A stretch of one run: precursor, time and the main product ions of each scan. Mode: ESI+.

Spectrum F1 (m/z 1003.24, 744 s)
[91.057, 0.37] | [167.056, 0.07] | [225.042, 0.05] | [285.008, 0.07] | [287.007, 0.07] | [288.007, 0.06] | [299.061, 0.06] | [300.062, 0.07] | [301.058, 0.07] | [355.070, 0.15] | [356.070, 0.08] | [357.069, 0.21] | [358.068, 0.06] | [359.027, 0.08] | [359.068, 0.05] | [360.028, 0.06] | [361.028, 0.14] | [1003.244, 1.00]

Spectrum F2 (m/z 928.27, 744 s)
[91.057, 1.00] | [167.056, 0.25] | [285.009, 0.28] | [286.009, 0.23] | [287.006, 0.27] | [299.061, 0.44] | [300.061, 0.21] | [301.059, 0.26] | [355.071, 0.37] | [356.071, 0.34] | [357.068, 0.48] | [358.068, 0.21] | [359.028, 0.27] | [359.066, 0.14] | [360.029, 0.25] | [361.027, 0.37] | [373.098, 0.14] | [431.087, 0.22]

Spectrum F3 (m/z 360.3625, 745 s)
[91.054, 0.40] | [268.300, 0.23] | [360.363, 1.00]

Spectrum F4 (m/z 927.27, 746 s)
[91.057, 1.00] | [167.056, 0.29] | [223.063, 0.17] | [225.043, 0.15] | [285.009, 0.47] | [286.010, 0.39] | [287.007, 0.25] | [299.060, 0.45] | [300.062, 0.28] | [301.058, 0.22] | [355.070, 0.57] | [356.071, 0.46] | [357.068, 0.49] | [358.070, 0.21] | [359.029, 0.39] | [360.030, 0.36] | [361.026, 0.39] | [362.027, 0.14]

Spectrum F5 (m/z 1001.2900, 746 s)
[91.057, 1.00] | [167.056, 0.27] | [223.064, 0.19] | [225.043, 0.24] | [285.008, 0.42] | [286.010, 0.23] | [287.008, 0.17] | [299.060, 0.53] | [300.063, 0.32] | [301.059, 0.34] | [355.070, 0.62] | [356.071, 0.55] | [357.067, 0.36] | [358.070, 0.21] | [359.029, 0.44] | [360.029, 0.30] | [361.027, 0.32] | [430.090, 0.17]

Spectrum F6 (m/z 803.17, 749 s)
[91.057, 0.01] | [137.001, 0.17] | [211.019, 0.08] | [226.951, 0.03] | [285.037, 0.15] | [299.060, 0.02] | [355.070, 0.01] | [359.057, 0.50] | [433.076, 0.03] | [467.102, 0.64] | [541.121, 1.00] | [615.142, 0.06]

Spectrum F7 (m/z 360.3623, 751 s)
[91.054, 0.38] | [268.300, 0.26] | [360.363, 1.00]

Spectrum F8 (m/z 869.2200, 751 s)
[91.057, 0.14] | [93.054, 0.03] | [167.056, 0.03] | [169.052, 0.02] | [225.043, 0.03] | [237.079, 0.13] | [238.080, 0.03] | [239.077, 0.10] | [285.008, 0.03] | [287.009, 0.07] | [301.059, 0.04] | [355.071, 0.02] | [356.072, 0.09] | [357.070, 0.10] | [358.070, 0.04] | [361.028, 0.04] | [362.028, 0.03] | [869.223, 1.00]

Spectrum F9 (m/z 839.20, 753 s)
[90.977, 0.08] | [91.057, 1.00] | [149.045, 0.16] | [158.964, 0.25] | [167.056, 0.51] | [226.951, 0.47] | [285.008, 0.15] | [286.009, 0.13] | [299.062, 0.22] | [300.061, 0.15] | [355.070, 0.23] | [356.071, 0.26] | [357.070, 0.24] | [359.029, 0.16] | [360.028, 0.12] | [420.994, 0.17] | [447.344, 0.11] | [477.002, 0.14]

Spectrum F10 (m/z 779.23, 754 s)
[91.057, 1.00] | [167.055, 0.28] | [223.064, 0.18] | [225.043, 0.27] | [285.009, 0.38] | [286.009, 0.35] | [287.007, 0.30] | [299.059, 0.48] | [300.063, 0.42] | [301.060, 0.38] | [355.070, 0.41] | [356.071, 0.58] | [357.069, 0.45] | [358.069, 0.42] | [359.028, 0.11] | [360.028, 0.22] | [361.024, 0.36] | [362.029, 0.11]

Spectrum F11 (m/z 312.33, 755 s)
[90.977, 0.98] | [107.967, 1.00] | [122.994, 0.10] | [158.964, 0.34] | [162.970, 0.09] | [175.956, 0.12] | [239.147, 0.12]

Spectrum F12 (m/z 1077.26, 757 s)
[91.057, 0.73] | [167.055, 0.19] | [225.043, 0.09] | [239.096, 0.11] | [285.009, 0.21] | [286.009, 0.20] | [299.062, 0.26] | [300.062, 0.10] | [301.059, 0.28] | [355.070, 0.26] | [356.071, 0.35] | [357.070, 0.23] | [359.028, 0.15] | [360.027, 0.10] | [361.028, 0.23] | [362.029, 0.11] | [431.084, 0.07] | [1077.259, 1.00]

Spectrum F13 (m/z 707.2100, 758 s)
[91.057, 1.00] | [223.064, 0.26] | [224.065, 0.19] | [226.043, 0.18] | [285.008, 0.35] | [286.008, 0.32] | [287.008, 0.26] | [299.058, 0.36] | [300.061, 0.38] | [301.059, 0.31] | [302.059, 0.23] | [355.072, 0.36] | [356.070, 0.64] | [357.068, 0.68] | [358.069, 0.32] | [360.030, 0.22] | [361.027, 0.23] | [362.027, 0.18]

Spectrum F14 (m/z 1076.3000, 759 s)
[91.057, 1.00] | [167.056, 0.33] | [225.043, 0.23] | [285.009, 0.46] | [286.010, 0.24] | [287.007, 0.33] | [299.061, 0.51] | [300.061, 0.30] | [301.060, 0.30] | [355.070, 0.49] | [356.071, 0.47] | [357.069, 0.47] | [358.071, 0.19] | [359.029, 0.39] | [360.029, 0.27] | [361.026, 0.38] | [371.103, 0.13] | [431.088, 0.16]

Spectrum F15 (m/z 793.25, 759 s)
[91.057, 1.00] | [167.056, 0.37] | [237.079, 0.61] | [238.079, 0.37] | [239.074, 0.28] | [285.009, 0.36] | [286.009, 0.26] | [287.007, 0.27] | [299.061, 0.59] | [300.061, 0.47] | [301.059, 0.39] | [355.070, 0.30] | [356.070, 0.47] | [357.068, 0.40] | [358.069, 0.36] | [359.028, 0.27] | [360.027, 0.29] | [361.027, 0.29]

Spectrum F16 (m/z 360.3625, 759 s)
[91.054, 0.43] | [268.300, 0.26] | [360.363, 1.00]

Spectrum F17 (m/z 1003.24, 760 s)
[91.057, 0.39] | [167.055, 0.07] | [210.788, 0.05] | [235.807, 0.05] | [286.009, 0.12] | [287.007, 0.08] | [299.060, 0.24] | [301.060, 0.08] | [355.069, 0.10] | [356.071, 0.06] | [357.068, 0.09] | [358.067, 0.08] | [361.030, 0.19] | [515.047, 0.05] | [1003.250, 1.00]

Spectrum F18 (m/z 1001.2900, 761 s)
[91.057, 1.00] | [167.055, 0.29] | [225.043, 0.22] | [285.009, 0.39] | [286.010, 0.26] | [287.008, 0.24] | [299.061, 0.50] | [300.062, 0.33] | [301.058, 0.26] | [355.070, 0.55] | [356.071, 0.48] | [357.068, 0.44] | [358.068, 0.13] | [359.029, 0.45] | [360.028, 0.40] | [361.026, 0.31] | [429.089, 0.18] | [447.348, 0.15]

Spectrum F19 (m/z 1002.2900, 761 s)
[91.057, 1.00] | [167.055, 0.24] | [285.008, 0.39] | [286.010, 0.20] | [287.008, 0.28] | [299.060, 0.40] | [300.062, 0.25] | [301.057, 0.38] | [355.070, 0.45] | [356.070, 0.42] | [357.068, 0.45] | [358.066, 0.18] | [359.029, 0.39] | [360.030, 0.35] | [361.026, 0.34] | [362.027, 0.17] | [431.087, 0.18] | [447.350, 0.10]

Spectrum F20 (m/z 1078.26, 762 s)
[91.057, 0.36] | [93.054, 0.10] | [167.055, 0.11] | [285.009, 0.18] | [286.010, 0.09] | [287.006, 0.17] | [299.062, 0.13] | [300.062, 0.14] | [301.058, 0.17] | [355.073, 0.15] | [356.071, 0.12] | [357.069, 0.18] | [358.068, 0.13] | [359.028, 0.11] | [359.067, 0.10] | [361.026, 0.21] | [362.027, 0.11] | [1078.262, 1.00]

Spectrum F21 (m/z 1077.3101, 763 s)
[91.057, 1.00] | [167.056, 0.34] | [225.043, 0.16] | [285.009, 0.36] | [286.009, 0.28] | [287.006, 0.27] | [299.061, 0.45] | [300.062, 0.32] | [301.058, 0.40] | [355.070, 0.34] | [356.070, 0.40] | [357.068, 0.56] | [358.069, 0.36] | [359.028, 0.28] | [360.029, 0.26] | [361.025, 0.39] | [362.027, 0.17] | [431.086, 0.17]

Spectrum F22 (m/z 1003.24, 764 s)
[91.057, 0.57] | [167.056, 0.23] | [285.009, 0.22] | [286.010, 0.09] | [287.009, 0.11] | [299.060, 0.24] | [300.062, 0.24] | [301.059, 0.11] | [355.069, 0.20] | [356.069, 0.09] | [357.067, 0.31] | [358.069, 0.11] | [361.027, 0.23] | [363.810, 0.06] | [731.001, 0.06] | [896.345, 0.06] | [904.079, 0.07] | [1003.250, 1.00]

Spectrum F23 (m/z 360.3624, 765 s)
[87.058, 0.01] | [91.054, 0.39] | [268.299, 0.25] | [360.363, 1.00]

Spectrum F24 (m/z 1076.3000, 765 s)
[91.057, 1.00] | [167.056, 0.31] | [225.043, 0.21] | [285.009, 0.43] | [286.009, 0.24] | [287.007, 0.26] | [299.061, 0.53] | [300.061, 0.24] | [301.059, 0.33] | [355.071, 0.47] | [356.071, 0.36] | [357.069, 0.53] | [358.069, 0.16] | [359.028, 0.36] | [360.030, 0.24] | [361.026, 0.39] | [362.027, 0.14] | [431.088, 0.15]

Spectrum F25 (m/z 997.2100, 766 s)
[137.001, 0.04] | [150.817, 0.02] | [211.019, 0.09] | [285.038, 0.08] | [359.056, 0.09] | [389.168, 0.02] | [433.075, 0.38] | [467.101, 0.24] | [507.024, 0.02] | [507.094, 0.11] | [541.120, 1.00] | [615.143, 0.24] | [675.815, 0.03] | [759.796, 0.02] | [906.628, 0.02] | [929.228, 0.20]

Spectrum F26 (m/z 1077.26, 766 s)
[91.057, 0.80] | [167.055, 0.23] | [225.044, 0.14] | [285.009, 0.35] | [286.010, 0.24] | [287.008, 0.19] | [299.060, 0.32] | [300.062, 0.25] | [301.058, 0.31] | [355.070, 0.35] | [356.071, 0.30] | [357.068, 0.42] | [358.069, 0.24] | [359.028, 0.24] | [360.028, 0.18] | [361.027, 0.32] | [362.026, 0.19] | [1077.262, 1.00]

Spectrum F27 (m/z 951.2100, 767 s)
[91.057, 0.05] | [137.000, 0.04] | [211.019, 0.05] | [285.039, 0.04] | [355.072, 0.03] | [433.076, 0.23] | [467.102, 0.30] | [541.120, 1.00] | [615.139, 0.19] | [827.267, 0.04]

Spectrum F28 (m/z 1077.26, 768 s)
[91.057, 0.83] | [149.045, 0.09] | [167.055, 0.19] | [285.007, 0.28] | [286.010, 0.21] | [287.007, 0.22] | [299.062, 0.39] | [300.061, 0.26] | [301.058, 0.30] | [355.071, 0.26] | [356.071, 0.25] | [357.068, 0.56] | [358.069, 0.19] | [359.028, 0.22] | [360.027, 0.31] | [361.027, 0.26] | [362.027, 0.16] | [1077.261, 1.00]

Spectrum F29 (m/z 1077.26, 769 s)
[91.057, 0.65] | [167.056, 0.11] | [225.042, 0.10] | [285.010, 0.32] | [286.008, 0.21] | [287.007, 0.21] | [299.061, 0.29] | [300.061, 0.23] | [301.059, 0.28] | [355.069, 0.36] | [356.070, 0.21] | [357.070, 0.33] | [358.070, 0.23] | [359.026, 0.22] | [360.028, 0.24] | [361.027, 0.25] | [362.027, 0.20] | [1077.260, 1.00]

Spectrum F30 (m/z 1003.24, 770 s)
[91.057, 0.40] | [167.055, 0.11] | [225.042, 0.09] | [285.009, 0.09] | [287.006, 0.09] | [299.060, 0.23] | [299.290, 0.07] | [300.062, 0.08] | [301.058, 0.09] | [303.018, 0.07] | [355.073, 0.07] | [356.068, 0.14] | [357.069, 0.12] | [358.071, 0.08] | [360.027, 0.12] | [474.980, 0.07] | [551.214, 0.07] | [1003.242, 1.00]

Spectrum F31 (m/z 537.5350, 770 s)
[254.248, 0.01] | [281.295, 0.31] | [282.279, 1.00] | [299.305, 0.22] | [537.535, 0.07]

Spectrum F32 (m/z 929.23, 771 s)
[91.053, 0.02] | [91.057, 0.15] | [167.056, 0.04] | [225.043, 0.02] | [285.010, 0.03] | [287.006, 0.02] | [299.061, 0.04] | [301.059, 0.04] | [355.074, 0.02] | [356.072, 0.04] | [357.070, 0.11] | [358.069, 0.09] | [359.027, 0.02] | [360.030, 0.04] | [361.028, 0.07] | [432.095, 0.02] | [447.347, 0.02] | [929.226, 1.00]

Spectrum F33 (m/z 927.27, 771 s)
[91.057, 1.00] | [167.056, 0.41] | [223.064, 0.20] | [225.043, 0.15] | [285.009, 0.58] | [286.010, 0.21] | [287.006, 0.21] | [299.061, 0.57] | [300.061, 0.30] | [301.059, 0.17] | [355.070, 0.44] | [356.071, 0.53] | [357.069, 0.48] | [358.068, 0.19] | [359.029, 0.35] | [360.029, 0.31] | [361.028, 0.28] | [431.087, 0.14]

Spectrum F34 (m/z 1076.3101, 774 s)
[91.057, 1.00] | [149.045, 0.12] | [167.055, 0.24] | [225.043, 0.17] | [285.008, 0.39] | [286.009, 0.15] | [287.007, 0.22] | [299.061, 0.55] | [300.060, 0.27] | [301.060, 0.29] | [355.070, 0.50] | [356.072, 0.31] | [357.069, 0.33] | [358.069, 0.12] | [359.029, 0.35] | [360.030, 0.22] | [361.027, 0.32] | [431.088, 0.12]

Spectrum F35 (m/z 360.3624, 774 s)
[91.054, 0.39] | [268.300, 0.21] | [335.854, 0.01] | [360.363, 1.00]

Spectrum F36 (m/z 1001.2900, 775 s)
[91.057, 1.00] | [167.055, 0.34] | [225.043, 0.22] | [285.008, 0.50] | [286.010, 0.25] | [287.008, 0.15] | [299.062, 0.70] | [300.061, 0.36] | [301.059, 0.28] | [355.070, 0.77] | [356.070, 0.55] | [357.069, 0.36] | [358.069, 0.18] | [359.027, 0.45] | [360.029, 0.35] | [361.026, 0.37] | [362.028, 0.18] | [371.104, 0.13]

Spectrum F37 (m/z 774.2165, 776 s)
[91.057, 0.09] | [149.045, 0.02] | [163.060, 0.02] | [167.056, 0.11] | [181.072, 0.02] | [223.063, 0.09] | [225.043, 0.03] | [237.079, 1.00] | [239.095, 0.03] | [281.048, 0.02] | [285.009, 0.03] | [299.061, 0.29] | [311.097, 0.03] | [344.977, 0.02] | [355.073, 0.03] | [359.028, 0.10] | [415.041, 0.02] | [429.088, 0.03]

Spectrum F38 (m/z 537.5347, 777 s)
[281.295, 0.32] | [282.279, 1.00] | [299.305, 0.21] | [537.533, 0.08]

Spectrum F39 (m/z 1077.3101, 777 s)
[91.057, 1.00] | [93.054, 0.14] | [167.055, 0.25] | [225.043, 0.16] | [285.008, 0.41] | [286.009, 0.25] | [287.007, 0.29] | [299.061, 0.36] | [300.062, 0.29] | [301.059, 0.36] | [355.070, 0.38] | [356.071, 0.39] | [357.068, 0.39] | [358.068, 0.32] | [359.029, 0.28] | [360.028, 0.23] | [361.027, 0.39] | [362.026, 0.19]

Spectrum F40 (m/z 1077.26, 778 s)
[91.057, 0.80] | [167.055, 0.23] | [285.009, 0.26] | [286.009, 0.17] | [287.007, 0.24] | [299.060, 0.30] | [300.061, 0.20] | [301.059, 0.26] | [355.070, 0.27] | [356.071, 0.27] | [357.068, 0.36] | [358.069, 0.21] | [359.030, 0.21] | [360.029, 0.20] | [361.026, 0.29] | [362.027, 0.15] | [431.088, 0.12] | [1077.263, 1.00]

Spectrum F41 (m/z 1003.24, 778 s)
[91.057, 0.40] | [167.056, 0.17] | [274.055, 0.04] | [285.009, 0.18] | [287.008, 0.06] | [299.059, 0.07] | [300.061, 0.05] | [301.059, 0.23] | [302.059, 0.06] | [355.071, 0.07] | [356.069, 0.10] | [357.068, 0.30] | [358.071, 0.05] | [359.029, 0.05] | [360.029, 0.05] | [361.027, 0.19] | [432.080, 0.07] | [1003.248, 1.00]

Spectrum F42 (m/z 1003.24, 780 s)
[91.057, 0.45] | [167.055, 0.13] | [285.009, 0.12] | [286.010, 0.09] | [287.007, 0.17] | [299.059, 0.14] | [300.063, 0.09] | [301.059, 0.17] | [302.059, 0.10] | [355.070, 0.13] | [356.069, 0.16] | [357.067, 0.22] | [358.069, 0.14] | [359.028, 0.12] | [360.030, 0.15] | [361.026, 0.20] | [362.028, 0.12] | [1003.242, 1.00]

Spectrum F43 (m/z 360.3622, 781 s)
[91.054, 0.36] | [268.300, 0.29] | [346.076, 0.01] | [352.889, 0.01] | [360.363, 1.00]

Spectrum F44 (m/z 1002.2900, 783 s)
[91.057, 1.00] | [167.055, 0.29] | [225.043, 0.16] | [285.009, 0.41] | [286.009, 0.24] | [287.007, 0.31] | [299.061, 0.49] | [300.062, 0.26] | [301.059, 0.38] | [355.070, 0.48] | [356.071, 0.38] | [357.068, 0.60] | [358.069, 0.20] | [359.029, 0.33] | [360.030, 0.26] | [361.026, 0.39] | [431.087, 0.18] | [447.346, 0.13]

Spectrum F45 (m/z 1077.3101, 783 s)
[91.057, 1.00] | [93.054, 0.16] | [167.055, 0.32] | [285.008, 0.44] | [286.010, 0.33] | [287.007, 0.34] | [299.061, 0.52] | [300.061, 0.32] | [301.059, 0.42] | [355.070, 0.48] | [356.072, 0.48] | [357.068, 0.58] | [358.069, 0.32] | [359.029, 0.29] | [360.029, 0.29] | [361.026, 0.45] | [362.025, 0.21] | [431.087, 0.16]

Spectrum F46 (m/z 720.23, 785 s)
[90.977, 0.45] | [91.057, 0.54] | [107.967, 0.25] | [158.964, 0.62] | [226.952, 1.00] | [237.079, 0.31] | [239.076, 0.26] | [243.942, 0.34] | [287.007, 0.17] | [299.062, 0.16] | [301.058, 0.19] | [357.069, 0.45] | [358.068, 0.20] | [359.066, 0.18] | [360.030, 0.18] | [361.026, 0.37] | [363.025, 0.15] | [431.086, 0.17]

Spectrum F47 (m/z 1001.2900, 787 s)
[91.057, 1.00] | [167.055, 0.23] | [225.043, 0.20] | [285.009, 0.43] | [286.009, 0.26] | [287.007, 0.25] | [299.061, 0.52] | [300.061, 0.30] | [301.058, 0.25] | [355.070, 0.71] | [356.071, 0.54] | [357.069, 0.42] | [358.069, 0.17] | [359.029, 0.36] | [360.029, 0.34] | [361.026, 0.34] | [429.089, 0.15] | [431.088, 0.13]

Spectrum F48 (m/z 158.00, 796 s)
[78.997, 0.10] | [86.060, 0.02] | [87.044, 0.04] | [97.008, 0.40] | [106.992, 0.50] | [111.969, 0.02] | [125.003, 1.00] | [130.008, 0.02] | [148.019, 0.02] | [158.003, 0.02]

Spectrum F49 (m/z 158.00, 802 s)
[78.997, 0.10] | [87.044, 0.02] | [97.008, 0.42] | [106.992, 0.51] | [111.968, 0.02] | [125.003, 1.00] | [129.979, 0.02] | [130.008, 0.02] | [148.018, 0.02] | [158.003, 0.02]

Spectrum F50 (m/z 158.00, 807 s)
[78.997, 0.09] | [87.044, 0.02] | [97.008, 0.42] | [106.992, 0.50] | [111.968, 0.02] | [125.003, 1.00] | [129.979, 0.02] | [130.008, 0.02] | [158.004, 0.02]

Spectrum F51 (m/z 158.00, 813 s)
[78.997, 0.08] | [87.044, 0.01] | [97.008, 0.43] | [106.992, 0.49] | [111.969, 0.04] | [125.003, 1.00] | [129.979, 0.02] | [130.008, 0.01] | [148.019, 0.02] | [158.003, 0.02]

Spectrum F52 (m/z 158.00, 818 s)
[78.997, 0.09] | [97.008, 0.38] | [106.992, 0.45] | [111.968, 0.03] | [125.003, 1.00] | [129.979, 0.01] | [130.008, 0.01] | [148.019, 0.02] | [158.003, 0.02]

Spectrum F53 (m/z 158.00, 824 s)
[78.997, 0.10] | [97.008, 0.39] | [106.992, 0.49] | [111.968, 0.02] | [125.003, 1.00] | [148.019, 0.02] | [158.003, 0.02]

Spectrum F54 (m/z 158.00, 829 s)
[78.997, 0.10] | [87.044, 0.01] | [97.008, 0.42] | [106.992, 0.52] | [111.968, 0.03] | [125.003, 1.00] | [148.019, 0.01]

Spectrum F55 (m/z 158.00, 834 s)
[78.997, 0.09] | [97.008, 0.43] | [106.992, 0.48] | [111.968, 0.03] | [125.003, 1.00] | [129.979, 0.01] | [158.004, 0.02]

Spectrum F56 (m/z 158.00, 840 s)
[78.997, 0.09] | [97.008, 0.40] | [106.992, 0.50] | [111.968, 0.03] | [125.003, 1.00] | [148.019, 0.01] | [158.003, 0.02]

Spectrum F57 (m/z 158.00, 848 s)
[78.997, 0.10] | [97.008, 0.39] | [106.992, 0.47] | [111.968, 0.03] | [125.003, 1.00] | [129.979, 0.01] | [148.018, 0.02] | [158.003, 0.01]

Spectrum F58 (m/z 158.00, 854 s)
[78.997, 0.09] | [97.008, 0.42] | [106.992, 0.50] | [111.969, 0.03] | [125.003, 1.00] | [148.018, 0.02] | [158.003, 0.02]

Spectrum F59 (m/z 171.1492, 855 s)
[79.054, 0.01] | [83.086, 0.15] | [88.953, 0.03] | [89.071, 0.66] | [171.149, 1.00]

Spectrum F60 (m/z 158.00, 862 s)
[78.997, 0.09] | [97.008, 0.41] | [106.992, 0.51] | [111.968, 0.02] | [125.003, 1.00] | [158.003, 0.01]

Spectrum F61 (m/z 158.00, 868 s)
[78.997, 0.09] | [97.008, 0.39] | [106.992, 0.48] | [111.968, 0.02] | [125.003, 1.00] | [148.019, 0.01] | [158.003, 0.02]

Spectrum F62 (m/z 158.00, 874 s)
[78.997, 0.10] | [97.008, 0.41] | [106.992, 0.48] | [125.003, 1.00] | [148.018, 0.02] | [158.003, 0.02]

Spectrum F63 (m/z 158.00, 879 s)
[78.997, 0.09] | [97.008, 0.43] | [106.992, 0.47] | [111.968, 0.01] | [125.003, 1.00] | [158.003, 0.02]

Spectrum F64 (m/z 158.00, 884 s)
[78.997, 0.09] | [97.008, 0.40] | [106.992, 0.50] | [125.003, 1.00] | [130.008, 0.02] | [148.019, 0.01] | [158.003, 0.02]

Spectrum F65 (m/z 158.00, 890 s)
[78.997, 0.09] | [97.008, 0.45] | [106.992, 0.52] | [125.003, 1.00] | [148.019, 0.01] | [158.003, 0.02]

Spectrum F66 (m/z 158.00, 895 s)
[78.997, 0.10] | [97.008, 0.39] | [106.992, 0.46] | [125.003, 1.00] | [158.003, 0.02]

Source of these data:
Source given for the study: environmental samples
Instrument: Q Exactive
Preparation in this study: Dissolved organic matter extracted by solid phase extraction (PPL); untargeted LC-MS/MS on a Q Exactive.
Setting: coral reef incubation experiment
Extract: solid phase extraction PPL
Material: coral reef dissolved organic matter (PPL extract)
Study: Coral reef DOM - REACTOME Hawaii 2017
Repository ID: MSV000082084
